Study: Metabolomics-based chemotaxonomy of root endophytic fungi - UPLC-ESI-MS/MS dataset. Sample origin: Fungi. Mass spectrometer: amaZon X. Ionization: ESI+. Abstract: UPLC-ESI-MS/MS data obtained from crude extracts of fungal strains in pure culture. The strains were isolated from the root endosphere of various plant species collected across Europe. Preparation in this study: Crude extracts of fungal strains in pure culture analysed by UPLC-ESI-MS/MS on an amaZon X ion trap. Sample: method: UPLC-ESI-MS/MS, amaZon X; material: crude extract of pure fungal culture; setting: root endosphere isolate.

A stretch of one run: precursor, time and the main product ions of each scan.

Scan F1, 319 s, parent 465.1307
mz,intensity
133.0385,41
258.0629,22
415.2668,24
420.0269,28
421.1034,22
443.2331,19
445.1712,23
446.1872,100
447.1226,48
454.6836,46

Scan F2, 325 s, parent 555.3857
mz,intensity
379.1840,22
388.0742,100
389.0253,28
390.0588,22
470.1514,25
511.2352,66
523.2812,22
536.1870,73
537.1588,56
538.2614,46

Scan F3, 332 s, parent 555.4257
mz,intensity
212.9505,40
236.0122,36
350.9410,38
511.1854,35
512.2256,56
520.1339,35
536.1378,100
537.1868,63
538.0302,48
547.1338,38

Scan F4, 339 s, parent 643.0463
mz,intensity
488.1275,16
489.1110,6
504.0539,6
623.1384,100
624.1201,36
625.1143,14

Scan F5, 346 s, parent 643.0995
mz,intensity
489.0890,6
501.1373,9
511.2478,6
556.2480,7
599.1989,15
623.1641,100
624.1650,58
625.1671,39
626.0798,17
641.1991,8

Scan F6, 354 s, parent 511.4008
mz,intensity
280.0377,10
293.0530,9
293.6783,11
382.0971,10
423.1872,10
468.0398,9
492.2003,18
493.1102,100
494.0749,44
495.0364,23

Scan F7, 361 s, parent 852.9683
mz,intensity
398.3024,28
399.3191,9
560.3403,4
706.4554,100
707.3979,51
708.3929,14

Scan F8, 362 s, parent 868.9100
mz,intensity
380.2998,5
398.3049,60
399.3672,14
560.2814,7
706.4132,99
707.4285,34
708.4185,11
722.4276,100
723.3966,40
724.4449,10

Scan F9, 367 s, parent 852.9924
mz,intensity
398.3333,24
399.3137,9
706.4191,100
707.4105,53
708.4486,13

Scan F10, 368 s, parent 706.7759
mz,intensity
380.2896,8
398.3168,51
399.3895,14
560.3451,100
561.3118,40
562.2341,5

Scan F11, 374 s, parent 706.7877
mz,intensity
380.3528,13
398.3409,49
399.2903,11
560.3115,100
561.3622,29
588.4446,6

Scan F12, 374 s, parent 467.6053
mz,intensity
197.0982,10
235.0388,49
236.0591,8
253.0462,14
363.0460,17
381.0060,10
421.1344,10
449.0883,100
450.0560,29
451.0985,25

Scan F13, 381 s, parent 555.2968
mz,intensity
296.0442,18
468.2193,16
470.1163,18
493.1795,28
511.1772,100
524.5846,21
536.1401,71
537.1786,40
538.1403,21
545.4294,22

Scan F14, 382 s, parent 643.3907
mz,intensity
462.1693,100
463.1371,24
488.0834,19
489.2118,11
555.2415,14
599.2515,12
624.1817,12
625.1194,27
626.1768,18
641.2302,8

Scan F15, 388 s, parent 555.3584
mz,intensity
400.0584,25
430.7406,34
467.2387,34
490.0977,25
495.0089,34
511.1196,100
518.9160,25
536.2469,78
537.1336,49
546.0845,26

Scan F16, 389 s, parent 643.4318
mz,intensity
417.1758,43
462.1504,97
488.2522,23
581.2225,31
599.1671,55
623.0958,49
624.1830,100
625.1321,82
626.0940,42
627.1661,33

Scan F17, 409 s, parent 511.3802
mz,intensity
366.0429,63
387.0746,65
467.1956,65
482.1591,35
491.1921,43
492.0215,100
492.2174,42
493.1483,95
494.0701,68
494.9437,60

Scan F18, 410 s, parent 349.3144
mz,intensity
213.9625,46
216.0134,22
231.9770,48
237.0416,44
247.0802,37
265.0376,100
314.0540,25
329.1829,22
331.1430,36
331.9810,55

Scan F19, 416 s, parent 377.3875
mz,intensity
247.0377,100
248.0194,15
265.0558,83
266.0901,8
333.0750,49
334.0767,8

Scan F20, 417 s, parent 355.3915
mz,intensity
113.0802,40
225.0193,27
243.0350,11
337.0729,100
338.1099,10

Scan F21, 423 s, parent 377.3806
mz,intensity
238.9994,13
247.0376,84
248.0578,13
265.0414,100
266.1041,10
291.1391,11
333.1188,56
334.0836,15
358.1324,11
359.1209,6

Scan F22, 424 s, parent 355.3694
mz,intensity
113.0783,31
225.0291,23
242.9255,7
336.2622,7
337.0534,100
338.0240,9

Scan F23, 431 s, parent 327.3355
mz,intensity
111.0618,29
113.0592,22
129.0508,39
171.0065,7
197.0309,100
198.0077,10
198.9895,7
215.0169,46
215.9460,5

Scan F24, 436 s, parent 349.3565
mz,intensity
193.1471,7
221.0818,6
237.0359,100
238.0495,6
239.0839,14
263.0257,37
265.0831,19
289.1265,7
329.2276,9
331.0820,11

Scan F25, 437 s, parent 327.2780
mz,intensity
111.0406,46
113.0382,30
129.1019,60
197.0497,100
198.1805,14
215.0187,80
290.1254,15
307.2029,12
308.1152,21
309.1035,31

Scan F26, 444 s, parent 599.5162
mz,intensity
268.1402,35
405.1990,34
511.3196,28
555.2270,95
563.1681,100
571.0916,35
580.0331,33
580.2345,30
581.0995,78
583.0988,34

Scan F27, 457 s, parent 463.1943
mz,intensity
239.0551,58
247.0607,32
333.0665,11
351.1137,93
352.1310,21
359.1215,100
360.1517,22
377.0926,45
443.2865,14
445.1921,30

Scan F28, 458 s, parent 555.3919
mz,intensity
373.2137,34
405.1181,54
468.1812,38
469.0792,50
492.1613,59
495.0588,42
511.2392,98
534.1931,43
537.1923,100
538.0483,35

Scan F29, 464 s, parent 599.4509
mz,intensity
379.0157,30
380.9897,35
450.1440,29
467.2158,35
511.1901,48
555.2291,100
556.2240,42
580.1829,65
581.1052,68
582.0693,38

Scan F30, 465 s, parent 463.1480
mz,intensity
216.9815,11
239.0120,9
247.0441,7
351.1158,20
359.1497,13
377.1537,12
443.2959,18
444.1182,7
445.2100,100
446.1698,20

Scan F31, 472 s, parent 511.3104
mz,intensity
363.1763,33
410.1115,27
449.0971,36
465.2409,34
467.1967,81
491.2358,78
491.9623,35
493.1390,100
494.1701,42
495.1104,79

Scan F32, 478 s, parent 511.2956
mz,intensity
280.9850,39
387.1104,55
421.0237,49
449.1736,34
465.2386,36
467.1451,70
476.1754,37
492.1418,64
493.1962,100
494.2138,58

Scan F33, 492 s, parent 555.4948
mz,intensity
289.1367,23
405.2008,19
467.1761,43
499.2095,19
508.2002,30
511.2206,100
512.2155,27
536.1571,49
537.1804,36
538.2748,42

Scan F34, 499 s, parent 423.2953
mz,intensity
223.0298,35
295.0905,67
351.1086,62
352.1825,17
369.0963,100
370.0619,13
403.1612,46
404.1376,50
405.1424,36
405.3313,15

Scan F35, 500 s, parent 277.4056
mz,intensity
121.1002,31
147.0370,30
161.1136,31
175.1313,34
207.1404,45
217.1022,79
221.0969,31
231.1712,36
241.1348,81
259.1815,100

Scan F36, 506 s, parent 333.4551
mz,intensity
220.9844,88
247.0488,100
248.0001,17
267.9283,11
275.0218,9
301.0157,12
310.7752,6
313.0940,5
314.1336,5
315.0858,6

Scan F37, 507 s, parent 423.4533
mz,intensity
295.0374,16
311.0777,18
327.2071,17
335.3096,17
351.0684,26
369.0570,18
387.1697,21
404.1921,22
405.2473,100
407.2214,51

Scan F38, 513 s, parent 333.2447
mz,intensity
220.9930,29
243.2052,10
246.9832,36
273.1056,15
287.1580,32
300.9492,11
312.1093,9
313.1905,100
314.1087,24
315.1552,12

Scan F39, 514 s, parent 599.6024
mz,intensity
217.0105,40
235.0235,79
245.0236,51
321.0390,97
339.0284,100
536.9061,25
554.5699,32
554.9653,38
555.2560,41
556.1622,23

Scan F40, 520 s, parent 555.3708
mz,intensity
217.0138,36
449.2667,44
493.3019,33
511.2001,100
512.2729,30
536.2007,32
537.2957,74
538.1854,49
539.3370,46
545.6577,36

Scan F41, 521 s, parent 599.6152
mz,intensity
207.0025,13
235.0310,100
245.0198,22
253.0179,34
262.9996,27
320.9880,38
339.0385,30
367.0750,16
555.2139,29
582.9894,25

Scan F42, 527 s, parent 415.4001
mz,intensity
119.1042,100
120.0613,6
127.0244,7
133.0531,10
247.0329,7
259.0684,5
277.0656,10
279.0211,5
295.0448,24
397.2094,18

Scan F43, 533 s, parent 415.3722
mz,intensity
119.0759,100
120.0910,12
127.0467,7
133.0373,15
247.0197,10
259.0563,6
277.0482,14
295.0485,21
397.2517,24
398.1371,10

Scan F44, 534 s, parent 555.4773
mz,intensity
467.1560,37
469.5543,29
491.1437,28
493.1865,26
511.1698,100
512.2184,30
526.0256,46
527.0589,32
537.2891,39
538.2969,41

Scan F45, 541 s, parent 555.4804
mz,intensity
423.1935,28
449.2559,19
511.1664,100
512.1689,20
535.3104,26
536.1164,51
537.1710,36
537.3744,16
538.1731,46
539.2050,23

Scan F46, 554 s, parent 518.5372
mz,intensity
184.0350,100
500.3111,87
501.2788,18

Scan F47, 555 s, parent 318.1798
mz,intensity
264.2427,6
265.1968,5
282.2478,51
300.2515,100
301.2352,14

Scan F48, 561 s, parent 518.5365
mz,intensity
184.0334,44
500.2745,100
501.2961,27

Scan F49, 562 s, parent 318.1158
mz,intensity
189.1316,6
243.2119,5
253.1120,16
270.2235,7
271.1769,23
280.2287,5
282.2940,58
298.0386,9
299.1150,17
300.2435,100

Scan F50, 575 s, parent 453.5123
mz,intensity
175.0871,100
176.0682,10
250.1367,4
279.1216,6
311.1948,9
383.1159,5
434.2386,29
435.2448,16
436.2770,8
437.2167,10

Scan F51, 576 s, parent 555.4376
mz,intensity
287.1029,13
289.1104,100
290.0342,8
368.1155,8
467.1139,12
496.0043,8
508.0167,8
511.1974,33
519.8395,7
536.2539,10

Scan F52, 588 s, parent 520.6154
mz,intensity
184.0479,100
185.1227,5
502.3008,86
503.3110,19

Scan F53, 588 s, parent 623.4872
mz,intensity
369.0876,58
423.1521,97
423.2940,25
441.2000,25
477.1714,37
495.2047,61
551.1735,86
552.1705,28
569.2076,100
570.1781,30

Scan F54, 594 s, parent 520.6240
mz,intensity
184.0502,34
502.3311,100
503.3159,31

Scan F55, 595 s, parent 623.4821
mz,intensity
381.2135,36
423.1360,100
477.1942,38
485.1722,45
495.2093,39
519.2551,36
551.1937,56
569.1810,54
605.1147,43
605.3376,36

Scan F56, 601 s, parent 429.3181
mz,intensity
267.1338,14
369.2281,32
370.2162,11
377.2703,10
391.2396,10
393.2914,13
409.2542,59
410.3096,43
411.3034,100
412.3039,42

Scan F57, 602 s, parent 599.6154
mz,intensity
305.2296,21
333.0800,20
459.1794,23
537.1529,20
555.1677,82
556.3080,20
580.2490,32
581.1725,45
582.3551,100
583.3396,38

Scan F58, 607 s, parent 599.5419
mz,intensity
412.3393,35
511.2386,24
513.2833,42
555.1920,42
580.3290,26
581.3555,24
582.4546,100
583.3481,81
583.5677,31
584.4342,35

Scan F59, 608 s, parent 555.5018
mz,intensity
423.1588,20
467.2092,28
493.1028,18
511.2105,100
513.2120,23
536.2166,30
537.1918,48
538.1200,26
539.2418,18
545.6700,18

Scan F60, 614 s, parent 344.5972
mz,intensity
102.1133,39
120.0688,100
121.0549,5
162.9791,4
300.3190,62
301.2471,8

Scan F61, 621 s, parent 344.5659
mz,intensity
102.0813,48
118.0873,7
120.1048,100
240.2109,68
241.1973,8
244.9383,8
300.2988,72
301.2045,12
325.1613,13
327.2029,10

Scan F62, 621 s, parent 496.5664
mz,intensity
184.0205,24
478.3242,100
479.3022,23
480.2995,4

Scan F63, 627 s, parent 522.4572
mz,intensity
184.0172,100
504.3144,98
505.3486,14

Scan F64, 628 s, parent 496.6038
mz,intensity
184.0186,23
236.1099,9
273.0822,5
385.1944,10
386.0925,6
455.1114,8
477.3069,5
478.2826,100
479.3064,24
480.3360,59

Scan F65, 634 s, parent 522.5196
mz,intensity
184.0328,33
504.3153,100
505.2961,27

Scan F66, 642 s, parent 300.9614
mz,intensity
135.0712,5
158.9592,6
165.1583,5
244.8736,7
264.2178,15
266.3033,6
270.2458,54
271.2570,10
282.2122,100
283.2603,13

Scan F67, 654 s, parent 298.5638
mz,intensity
123.1463,6
165.1472,4
183.1155,15
243.1438,8
244.1775,6
261.1492,32
262.1075,9
278.9582,5
279.1918,100
281.1429,15

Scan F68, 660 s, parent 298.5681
mz,intensity
126.9281,8
141.0840,9
183.1047,17
253.1730,8
263.0983,9
268.3039,45
270.3201,18
279.1666,100
280.2563,20
297.0538,14

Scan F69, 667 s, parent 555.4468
mz,intensity
363.2448,20
371.1654,100
380.2053,21
406.2563,18
511.2104,89
512.2078,20
514.9593,18
537.2538,24
537.5171,40
538.3472,27

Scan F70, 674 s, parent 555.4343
mz,intensity
371.2217,59
423.1629,40
450.3564,37
468.2378,45
510.1944,47
511.2523,100
535.1675,38
537.1189,52
538.3424,85
539.2323,41

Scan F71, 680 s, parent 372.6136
mz,intensity
120.1205,80
217.1245,36
246.9753,25
268.2297,91
328.3630,100
341.1698,28
343.2685,52
353.2304,29
354.3028,81
355.2387,68

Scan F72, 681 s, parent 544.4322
mz,intensity
175.0945,18
215.0854,5
241.1583,6
269.1522,5
375.1320,6
377.2847,100
378.2923,29
393.2375,21
411.3177,19
526.1887,5

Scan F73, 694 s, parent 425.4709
mz,intensity
281.1633,9
365.1765,100
366.2054,23
367.2167,8
379.2348,10
389.2252,10
390.2733,7
406.2739,8
407.2415,47
408.2507,17

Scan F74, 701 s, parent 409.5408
mz,intensity
213.1099,30
251.1028,14
267.1383,100
268.1255,17
295.1647,13
307.1637,13
309.1495,44
310.1897,15
321.1815,41
391.2425,24

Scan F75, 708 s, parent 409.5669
mz,intensity
213.1118,31
251.1194,15
267.1453,100
268.1640,15
309.1880,45
321.1654,42
334.0785,45
335.1342,40
378.0840,21
391.2626,36

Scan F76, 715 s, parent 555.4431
mz,intensity
270.3011,92
271.2076,35
327.1880,34
371.2104,54
511.1757,61
521.3817,39
536.5177,35
537.3120,100
538.3925,97
539.3441,50

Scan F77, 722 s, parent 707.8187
mz,intensity
230.9150,53
330.0385,54
332.0315,78
519.2685,77
520.2174,54
549.3318,53
587.3923,81
663.3865,100
689.4254,96
690.2090,65

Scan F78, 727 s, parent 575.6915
mz,intensity
283.1086,44
332.1154,78
393.1405,73
489.1666,63
501.2227,54
525.6786,45
542.2253,42
556.2870,79
557.2911,100
559.1539,70

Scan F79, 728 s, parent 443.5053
mz,intensity
265.2405,48
318.0841,75
360.3226,100
399.0872,60
400.2787,72
421.2715,62
424.2424,96
425.3206,58
426.4899,42
427.3764,61

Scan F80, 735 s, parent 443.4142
mz,intensity
283.2853,12
299.1478,10
317.1157,18
397.2502,16
405.2719,13
407.2560,14
423.3235,100
424.3519,49
425.2966,80
426.2337,23

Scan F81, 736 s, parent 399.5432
mz,intensity
191.2230,33
271.2934,40
300.1050,47
314.2150,27
350.3741,52
357.1273,64
379.3509,75
380.2929,80
381.2519,100
382.2639,36

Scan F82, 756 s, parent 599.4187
mz,intensity
413.1684,40
420.2085,54
511.3206,62
555.1884,100
557.2634,48
576.8668,45
580.3340,44
581.2967,93
582.2993,38
590.2441,45

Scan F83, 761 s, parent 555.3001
mz,intensity
376.2356,66
393.3060,69
419.2419,88
467.2004,55
511.1576,64
535.3677,93
536.4260,58
537.1776,75
538.2145,50
538.4020,100

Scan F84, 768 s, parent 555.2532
mz,intensity
221.0742,34
376.2050,74
376.7031,38
419.1226,54
420.0752,36
511.2312,62
536.4148,35
537.3501,100
538.4047,87
544.6736,39

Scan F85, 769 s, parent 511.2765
mz,intensity
363.2626,53
385.1437,32
436.1617,34
438.2609,62
439.2253,33
465.3164,50
467.1455,100
493.1252,56
493.3529,86
495.3821,50

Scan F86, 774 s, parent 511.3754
mz,intensity
253.9602,10
283.2272,9
343.1469,16
395.1944,12
467.2283,15
493.3783,100
494.3337,30
495.3566,11
500.2770,9
500.7867,29

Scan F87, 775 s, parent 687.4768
mz,intensity
511.2397,26
515.2972,28
581.2130,40
600.1892,100
643.1038,42
643.2938,50
644.2430,30
668.2895,28
669.3564,97
670.2781,38

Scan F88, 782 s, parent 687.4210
mz,intensity
459.2585,41
599.2412,20
600.2169,91
643.2495,51
644.2521,28
649.4169,20
667.4238,34
668.4830,32
669.4337,100
670.3901,80

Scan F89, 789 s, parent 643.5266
mz,intensity
221.0502,6
264.8591,5
415.2508,20
416.2242,7
511.2296,5
581.3862,9
599.2589,19
623.4168,5
625.4047,100
626.3528,36

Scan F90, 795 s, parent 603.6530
mz,intensity
559.3422,7
586.3580,4
599.2880,100
600.2826,23
601.2148,14

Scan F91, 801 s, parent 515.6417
mz,intensity
332.1154,33
347.0627,40
397.1472,20
427.0235,23
461.1786,30
471.4945,30
474.3655,19
475.7718,20
475.9792,45
496.5499,100

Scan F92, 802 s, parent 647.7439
mz,intensity
385.0229,17
386.1314,15
441.2928,81
527.4321,30
591.3971,31
592.3610,14
611.4223,100
629.3256,16
630.4445,32
631.4113,17

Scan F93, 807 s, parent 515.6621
mz,intensity
349.0938,51
385.2639,53
395.2502,93
409.2368,58
455.2849,39
467.2059,43
479.2718,49
496.3165,60
498.3808,46
507.2820,100

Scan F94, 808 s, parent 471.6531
mz,intensity
255.1365,50
425.3583,35
433.2492,37
434.2976,34
437.2048,34
452.3469,100
453.3583,46
455.2377,50
467.1501,97
469.1941,38

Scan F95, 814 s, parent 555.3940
mz,intensity
296.1415,48
423.2033,25
439.2852,19
511.2986,85
512.2689,18
513.1591,17
536.3480,48
537.3048,100
538.1511,18
538.3710,25

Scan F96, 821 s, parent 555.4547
mz,intensity
375.1713,27
392.2099,18
423.1694,18
467.1761,21
511.2119,73
512.2047,21
536.2983,21
537.3108,100
538.2959,28
539.1835,20

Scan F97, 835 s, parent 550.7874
mz,intensity
282.2255,5
294.2549,100
295.2552,22
300.2715,15
533.2717,6

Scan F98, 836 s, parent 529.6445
mz,intensity
281.0217,81
299.0544,93
403.2093,100
441.2407,61
470.2846,62
493.2119,57
506.2416,65
511.3449,58
512.2452,60
519.6804,54

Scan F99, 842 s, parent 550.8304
mz,intensity
282.2461,8
283.2966,8
294.2610,100
295.2753,19
300.2732,23
513.2709,5
514.2540,5
533.2598,75
533.5393,10
534.3722,22

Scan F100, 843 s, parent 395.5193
mz,intensity
251.1328,27
269.1418,32
293.1754,46
307.1777,16
308.1732,14
311.2086,100
312.1514,14
325.2568,22
377.2825,96
378.2870,23
